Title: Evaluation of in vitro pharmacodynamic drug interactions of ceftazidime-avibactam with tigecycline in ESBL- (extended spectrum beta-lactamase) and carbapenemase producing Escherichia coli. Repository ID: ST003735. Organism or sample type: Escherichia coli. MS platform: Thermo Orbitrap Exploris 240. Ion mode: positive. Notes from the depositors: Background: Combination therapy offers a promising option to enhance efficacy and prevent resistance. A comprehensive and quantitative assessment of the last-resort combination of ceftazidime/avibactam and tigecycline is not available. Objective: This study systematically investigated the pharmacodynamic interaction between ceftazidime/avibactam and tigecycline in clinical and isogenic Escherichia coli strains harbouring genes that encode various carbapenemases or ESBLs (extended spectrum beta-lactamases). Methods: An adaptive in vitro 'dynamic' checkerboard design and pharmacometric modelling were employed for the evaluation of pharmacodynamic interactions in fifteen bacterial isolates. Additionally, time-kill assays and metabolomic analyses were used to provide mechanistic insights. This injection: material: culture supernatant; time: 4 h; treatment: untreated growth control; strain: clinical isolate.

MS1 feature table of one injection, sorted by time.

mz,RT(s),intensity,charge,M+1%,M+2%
303.1772,886,2.3e6,1,11,-
103.1228,886,2.1e6,-,-,-
828.4013,886,8.4e5,2,89,-
72.0806,887,4.7e6,-,-,-
388.2916,887,1.3e6,1,20,-
287.0636,887,5.8e5,-,-,-
248.1602,888,3.6e6,1,11,-
316.6896,888,2.9e6,2,29,-
150.0581,888,2.7e6,-,-,-
632.3716,888,8.2e5,1,32,-
573.2883,890,7.0e5,1,33,23
262.1395,891,4.2e6,1,11,-
433.2038,891,8.0e5,1,21,-
287.1480,891,7.2e5,2,31,-
290.1455,892,3.2e6,1,13,-
104.0705,892,1.8e6,-,-,-
480.2389,892,1.0e6,3,75,-
262.1507,893,5.0e6,1,9,-
416.2976,893,2.1e6,1,19,-
719.8541,893,2.0e6,2,74,-
374.2759,893,1.7e6,1,18,-
208.6525,893,1.5e6,2,17,-
217.1181,893,1.2e6,1,10,-
129.1021,894,9.7e5,-,-,-
84.0806,894,8.1e5,-,-,-
119.1177,894,7.1e5,-,-,-
235.1420,894,5.4e5,-,-,-
377.1664,894,7.2e5,1,18,-
431.2358,894,6.5e5,1,22,-
405.1978,894,6.1e5,1,21,-
589.2934,894,5.3e5,1,22,-
445.3130,895,8.3e5,1,22,-
513.2719,896,5.7e5,2,59,-
261.1555,898,6.0e5,-,-,-
390.2093,898,5.9e5,-,-,-
361.1827,899,2.4e6,1,12,-
436.7325,900,8.3e5,2,48,-
90.0548,901,2.0e6,-,-,-
199.1314,901,6.5e5,2,27,-
150.0581,903,2.8e6,-,-,-
333.1765,904,6.0e5,-,-,-
174.1347,905,1.1e6,-,-,-
281.1512,905,6.3e5,1,17,-
304.1612,905,6.0e6,1,10,-
187.1075,906,1.5e6,1,10,-
315.7000,906,7.3e5,2,28,-
276.1551,907,6.5e6,1,11,-
174.1347,908,3.6e6,1,6,-
104.0705,909,1.7e6,-,-,-
363.1872,909,6.4e5,1,14,-
70.0650,910,3.3e6,-,-,-
325.1602,910,9.3e5,-,-,-
391.1821,910,8.4e5,1,14,-
290.1456,912,6.1e5,1,12,-
732.3517,913,9.0e5,2,65,-
555.2881,913,8.1e5,2,53,-
194.6494,914,1.4e6,2,23,-
72.0806,915,3.4e6,-,-,-
488.5707,916,7.0e5,3,93,-
130.0860,917,1.1e6,-,-,-
146.1286,918,2.3e6,1,6,-
473.3441,918,1.5e6,1,29,5
118.0860,919,3.9e6,-,-,-
74.0599,919,5.2e5,-,-,-
262.1507,921,1.0e6,1,10,-
489.3389,921,9.0e5,1,22,-
517.3338,922,2.4e6,1,26,5
494.2459,922,8.5e5,2,47,-
499.7538,922,7.2e5,2,41,-
479.9193,922,5.0e5,3,78,-
90.0548,923,1.9e6,-,-,-
259.1706,923,6.0e5,2,28,-
678.8274,923,5.1e5,2,67,-
72.0806,924,3.4e6,-,-,-
383.2399,924,1.9e6,1,19,-
528.7748,924,5.9e5,2,48,-
222.6556,924,5.5e5,2,22,-
555.2637,925,7.4e5,-,-,-
436.7144,926,9.9e5,2,40,-
832.3913,926,5.2e5,1,48,-
234.1447,927,3.6e6,1,10,-
703.0179,928,7.9e5,3,103,-
555.5980,929,7.3e5,-,-,-
70.0650,931,3.4e6,-,-,-
558.2750,931,6.2e5,2,48,-
462.2562,931,2.3e6,2,40,-
104.0704,931,1.8e6,-,-,-
215.6477,932,1.3e6,2,24,-
208.6525,932,6.9e5,2,21,-
273.0480,933,9.7e5,1,7,-
381.2241,934,1.2e6,1,18,-
416.2976,934,1.2e6,1,23,-
547.2904,935,9.1e5,2,61,-
130.0860,936,1.0e6,-,-,-
72.0806,937,3.3e6,-,-,-
194.6493,937,9.8e5,-,-,-
147.1126,939,2.2e6,-,-,-
103.1228,939,1.5e6,-,-,-
557.2852,939,6.4e5,1,16,-
293.1354,939,5.9e5,1,18,-
582.2985,941,4.2e6,2,59,-
618.8065,941,7.7e5,2,68,-
704.8486,941,7.0e5,1,26,-
250.1217,941,5.7e5,-,-,-
527.2810,941,5.1e5,-,-,-
186.1361,943,4.6e6,2,20,-
410.2735,943,6.8e5,1,14,-
150.0581,945,2.9e6,-,-,-
72.0806,946,3.1e6,-,-,-
201.6446,946,1.4e6,2,19,-
402.2820,947,2.6e6,1,19,-
458.7274,947,6.0e5,2,50,-
90.0548,950,1.8e6,-,-,-
103.1229,951,1.3e6,-,-,-
518.7797,951,5.1e5,2,51,-
409.2302,951,5.0e5,1,19,-
90.0548,954,1.9e6,-,-,-
526.2976,954,4.8e6,1,25,4
263.6526,954,9.0e5,2,30,-
74.0599,954,6.0e5,-,-,-
84.0806,955,5.2e5,-,-,-
271.6613,956,7.0e5,2,22,-
72.0806,957,3.2e6,-,-,-
374.2631,957,6.3e5,-,-,-
375.2729,958,1.7e6,-,-,-
396.2578,958,7.5e5,-,-,-
179.1283,959,4.5e6,2,17,-
381.2241,959,2.7e6,1,19,-
246.1810,959,1.8e6,1,9,-
747.5436,959,6.1e5,1,38,-
118.0861,960,3.9e6,-,-,-
150.0581,960,2.7e6,-,-,-
191.1157,960,5.9e5,2,26,-
70.0650,961,3.4e6,-,-,-
225.1443,961,6.5e5,-,-,-
461.3077,961,6.2e5,1,26,-
374.2937,961,5.4e5,-,-,-
72.0806,964,3.1e6,-,-,-
250.6574,964,6.1e5,-,-,-
201.6447,970,3.5e6,2,20,-
284.1714,970,2.2e6,1,14,-
72.0806,972,3.2e6,-,-,-
104.0705,973,1.6e6,-,-,-
674.8383,974,9.9e5,-,-,-
413.2140,974,6.8e5,1,17,-
461.3078,975,1.4e6,1,23,-
369.1257,977,6.3e5,1,13,8
675.3400,978,6.4e5,2,45,-
309.1717,979,7.1e5,2,38,-
320.6922,979,5.3e5,2,36,-
388.2916,980,1.4e6,1,20,-
103.1228,980,1.4e6,-,-,-
438.2707,982,1.2e6,1,21,-
229.1477,982,5.7e5,2,24,-
484.2566,982,5.1e5,2,37,-
312.1775,985,4.8e6,1,14,-
156.5924,985,1.0e6,2,13,-
103.1228,986,1.2e6,-,-,-
173.1339,986,7.0e5,2,15,-
447.2347,990,3.6e6,1,25,3
374.2758,993,5.5e6,1,17,2
72.0806,994,3.1e6,-,-,-
118.0861,995,3.9e6,-,-,-
70.0650,995,3.4e6,-,-,-
150.0581,995,2.8e6,-,-,-
90.0548,995,1.8e6,-,-,-
266.1609,996,1.3e6,1,14,-
285.1686,996,7.5e5,1,8,-
306.1533,996,5.5e5,1,12,-
72.0806,997,3.2e6,-,-,-
104.0704,999,1.6e6,-,-,-
150.0581,1000,2.7e6,-,-,-
413.2140,1001,2.7e6,1,20,-
207.1106,1001,6.7e5,2,28,-
120.0806,1002,1.2e6,-,-,-
365.2034,1003,6.2e5,2,33,-
103.1228,1004,9.8e5,-,-,-
110.0085,1006,2.8e6,1,3,13
152.0358,1007,1.3e6,1,8,5
128.0190,1007,9.3e5,1,11,15
265.0153,1007,9.1e5,1,20,29
241.9993,1007,8.5e5,1,25,27
169.0456,1007,7.9e5,1,12,13
223.9888,1007,7.1e5,1,21,36
123.0401,1007,7.1e5,1,14,20
103.1228,1014,1.1e6,-,-,-
207.1162,1015,5.6e5,2,14,-
413.2251,1017,2.3e6,1,20,-
683.8234,1017,9.0e5,2,74,-
284.1592,1019,5.8e5,-,-,-
284.1794,1020,1.0e6,-,-,-
150.0581,1021,2.7e6,-,-,-
90.0548,1021,1.7e6,-,-,-
266.1609,1021,1.4e6,1,15,-
130.0860,1021,9.0e5,-,-,-
567.3352,1021,8.6e5,1,32,-
156.0765,1022,3.8e6,1,7,-
285.1686,1022,2.3e6,1,8,-
322.1271,1022,7.8e5,-,-,-
72.0806,1023,3.0e6,-,-,-
